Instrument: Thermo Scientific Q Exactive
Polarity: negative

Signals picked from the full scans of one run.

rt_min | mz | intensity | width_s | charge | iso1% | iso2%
10.69 | 164.000 | 4.2e5 | 18 | - | - | -
10.69 | 91.030 | 1.3e5 | 2 | - | - | -
10.69 | 390.097 | 3.0e5 | 5 | 1 | 15 | -
10.69 | 173.082 | 2.9e5 | 6 | - | - | -
10.70 | 396.018 | 2.7e5 | 8 | - | - | -
10.70 | 313.035 | 1.3e5 | 5 | - | - | -
10.70 | 163.040 | 1.9e5 | 15 | - | - | -
10.70 | 286.978 | 1.7e5 | 7 | - | - | -
10.71 | 749.080 | 3.4e5 | 5 | 1 | 19 | -
10.71 | 374.036 | 9.0e5 | 5 | - | - | -
10.71 | 624.066 | 7.0e5 | 4 | 1 | 15 | 26
10.71 | 81.953 | 3.4e5 | 7 | - | - | -
10.71 | 521.033 | 2.9e5 | 9 | - | - | -
10.71 | 80.965 | 1.2e5 | 7 | - | - | -
10.72 | 83.025 | 4.1e5 | 8 | - | - | -
10.72 | 125.957 | 1.4e5 | 6 | - | - | -
10.72 | 106.981 | 5.3e5 | 6 | - | - | -
10.72 | 111.947 | 3.6e5 | 11 | - | - | -
10.72 | 874.094 | 2.0e5 | 6 | 1 | 32 | 27
10.72 | 272.008 | 1.3e5 | 8 | - | - | -
10.73 | 487.117 | 1.7e5 | 6 | 1 | 17 | -
10.73 | 96.960 | 1.6e5 | 2 | - | - | -
10.73 | 376.032 | 1.4e5 | 4 | - | - | -
10.73 | 126.048 | 1.4e5 | 6 | - | - | -
10.74 | 273.000 | 2.9e5 | 7 | - | - | -
10.74 | 93.034 | 1.2e5 | 19 | - | - | -
10.75 | 349.038 | 1.5e5 | 7 | - | - | -
10.75 | 91.030 | 1.5e5 | 1 | - | - | -
10.75 | 118.041 | 1.3e5 | 57 | - | - | -
10.75 | 101.061 | 7.8e5 | 52 | - | - | -
10.75 | 116.032 | 3.8e5 | 6 | - | - | -
10.75 | 363.106 | 2.0e5 | 7 | - | - | -
10.76 | 101.024 | 4.6e5 | 50 | - | - | -
10.76 | 123.965 | 4.3e5 | 2 | - | - | -
10.77 | 152.986 | 7.4e5 | 9 | 1 | 4 | -
10.78 | 116.111 | 4.5e5 | 3 | - | - | -
10.78 | 254.981 | 1.6e5 | 8 | - | - | -
10.80 | 212.067 | 1.2e5 | 8 | - | - | -
10.80 | 210.999 | 2.3e5 | 34 | - | - | -
10.81 | 123.964 | 5.9e5 | 3 | - | - | -
10.81 | 183.004 | 2.3e5 | 39 | - | - | -
10.81 | 370.057 | 2.1e5 | 5 | - | - | -
10.82 | 121.972 | 1.7e5 | 22 | - | - | -
10.83 | 208.985 | 5.2e5 | 7 | - | - | -
10.83 | 253.086 | 2.3e5 | 10 | 1 | 11 | -
10.84 | 247.047 | 1.4e5 | 8 | - | - | -
10.85 | 96.045 | 9.8e5 | 8 | 1 | 8 | -
10.85 | 357.109 | 3.3e5 | 12 | 1 | 20 | -
10.85 | 124.991 | 1.7e5 | 25 | - | - | -
10.85 | 392.040 | 1.6e5 | 5 | - | - | -
10.87 | 269.002 | 1.5e5 | 8 | - | - | -
10.87 | 166.015 | 1.2e5 | 34 | - | - | -
10.89 | 336.060 | 4.9e5 | 12 | - | - | -
10.89 | 202.048 | 1.8e5 | 15 | - | - | -
10.90 | 116.031 | 8.0e5 | 3 | - | - | -
10.92 | 95.980 | 2.3e5 | 46 | - | - | -
10.92 | 225.015 | 1.8e5 | 27 | - | - | -
10.92 | 181.009 | 1.7e5 | 28 | - | - | -
10.93 | 122.976 | 4.5e5 | 21 | - | - | -
10.93 | 123.989 | 3.5e5 | 26 | - | - | -
10.95 | 172.958 | 1.9e5 | 33 | - | - | -
10.97 | 76.970 | 2.5e5 | 47 | - | - | -
10.97 | 105.046 | 1.6e5 | 49 | - | - | -
10.98 | 198.075 | 7.4e5 | 22 | - | - | -
10.98 | 135.971 | 4.0e5 | 51 | - | - | -
10.98 | 235.953 | 1.8e5 | 25 | - | - | -
10.98 | 179.038 | 7.2e5 | 27 | - | - | -
10.98 | 126.905 | 3.3e5 | 14 | - | - | -
10.98 | 166.996 | 2.6e5 | 9 | - | - | -
10.98 | 212.059 | 2.3e5 | 18 | - | - | -
10.99 | 96.970 | 5.4e5 | 35 | - | - | -
10.99 | 117.069 | 3.7e5 | 22 | - | - | -
10.99 | 92.975 | 3.7e5 | 54 | - | - | -
10.99 | 134.895 | 2.5e5 | 43 | - | - | -
10.99 | 254.015 | 1.7e5 | 29 | - | - | -
10.99 | 200.054 | 1.7e5 | 18 | - | - | -
10.99 | 124.984 | 1.4e5 | 25 | - | - | -
11.01 | 156.064 | 2.6e5 | 20 | - | - | -
11.01 | 166.996 | 2.6e5 | 4 | - | - | -
11.01 | 126.905 | 3.1e5 | 47 | - | - | -
11.02 | 116.112 | 8.9e5 | 1 | 1 | 6 | -
11.03 | 229.992 | 2.4e5 | 18 | - | - | -
11.03 | 116.112 | 8.6e5 | 16 | - | - | -
11.08 | 265.075 | 1.9e5 | 132 | - | - | -
11.08 | 159.066 | 1.3e5 | 22 | - | - | -
11.09 | 259.130 | 8.4e5 | 20 | - | - | -
11.09 | 96.977 | 1.5e5 | 48 | - | - | -
11.09 | 117.056 | 1.3e5 | 73 | - | - | -
11.10 | 116.032 | 6.6e5 | 6 | - | - | -
11.12 | 330.021 | 2.3e5 | 11 | - | - | -
11.12 | 100.986 | 2.1e5 | 31 | - | - | -
11.13 | 176.984 | 1.3e5 | 34 | - | - | -
11.13 | 129.092 | 3.2e5 | 26 | - | - | -
11.13 | 267.025 | 3.0e5 | 10 | - | - | -
11.14 | 327.046 | 1.3e5 | 9 | - | - | -
11.17 | 116.113 | 4.4e5 | 2 | - | - | -
11.17 | 116.032 | 3.5e5 | 5 | - | - | -
11.22 | 115.007 | 1.8e5 | 4 | - | - | -
11.23 | 290.088 | 2.3e5 | 9 | - | - | -
11.23 | 143.991 | 1.3e5 | 28 | - | - | -
